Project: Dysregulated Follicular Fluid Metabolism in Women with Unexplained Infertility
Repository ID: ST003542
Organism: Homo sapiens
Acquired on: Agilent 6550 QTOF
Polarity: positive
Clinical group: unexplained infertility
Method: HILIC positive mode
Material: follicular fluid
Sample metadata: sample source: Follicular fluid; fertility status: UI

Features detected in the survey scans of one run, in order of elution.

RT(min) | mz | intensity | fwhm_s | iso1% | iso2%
21.12 | 328.8949 | 5.4e3 | 16 | - | -
21.12 | 859.2537 | 2.4e3 | 22 | - | -
21.12 | 101.0703 | 1.7e3 | 176 | - | -
21.19 | 268.0119 | 2.4e3 | 16 | - | -
21.19 | 672.5217 | 2.1e3 | 292 | - | -
21.19 | 732.5405 | 1.8e3 | 231 | - | -
21.19 | 115.1225 | 1.6e3 | 223 | - | -
21.26 | 321.0854 | 2.6e3 | 105 | - | -
21.26 | 572.4830 | 1.6e3 | 137 | - | -
21.35 | 340.3491 | 1.5e3 | 98 | - | -
21.42 | 417.1231 | 4.3e3 | 57 | - | -
21.42 | 813.6794 | 1.7e3 | 66 | - | -
21.42 | 203.1816 | 1.6e3 | 177 | - | -
21.42 | 103.0199 | 1.4e3 | 35 | - | -
21.50 | 343.0717 | 8.1e3 | 17 | - | -
21.50 | 407.2271 | 2.2e3 | 83 | - | -
21.50 | 141.1004 | 1.7e3 | 48 | - | -
21.50 | 265.1749 | 1.6e3 | 111 | - | -
21.56 | 202.2253 | 6.2e3 | 40 | - | -
21.56 | 403.1075 | 5.8e3 | 57 | - | -
21.56 | 404.1184 | 1.7e3 | 49 | - | -
21.70 | 389.0921 | 6.4e3 | 53 | - | -
21.70 | 464.2498 | 1.5e3 | 40 | - | -
21.79 | 375.0789 | 2.5e3 | 31 | - | -
21.79 | 550.6232 | 1.6e3 | 56 | - | -
21.79 | 851.7806 | 1.6e3 | 101 | - | -
21.79 | 307.1300 | 1.5e3 | 38 | - | -
21.79 | 312.3594 | 1.5e3 | 26 | - | -
21.93 | 606.4708 | 3.0e3 | 22 | 59 | -
22.07 | 319.1312 | 1.8e3 | 57 | - | -
22.14 | 333.0854 | 2.0e3 | 221 | - | -
22.14 | 454.2646 | 1.6e3 | 52 | - | -
22.14 | 157.1139 | 1.6e3 | 35 | - | -
22.14 | 794.7813 | 1.6e3 | 70 | - | -
22.22 | 352.3179 | 1.7e3 | 74 | - | -
22.22 | 338.6855 | 1.7e3 | 79 | - | -
22.22 | 815.7007 | 1.6e3 | 75 | - | -
22.28 | 226.1776 | 1.6e3 | 99 | - | -
22.28 | 817.7054 | 1.6e3 | 83 | - | -
22.28 | 447.3429 | 1.5e3 | 113 | - | -
22.28 | 758.9137 | 1.4e3 | 70 | - | -
22.36 | 137.0075 | 1.8e3 | 52 | - | -
22.36 | 115.0866 | 1.4e3 | 91 | - | -
22.43 | 616.4582 | 1.6e3 | 288 | - | -
22.51 | 307.1295 | 1.6e3 | 22 | - | -
22.57 | 260.7589 | 1.5e3 | 26 | - | -
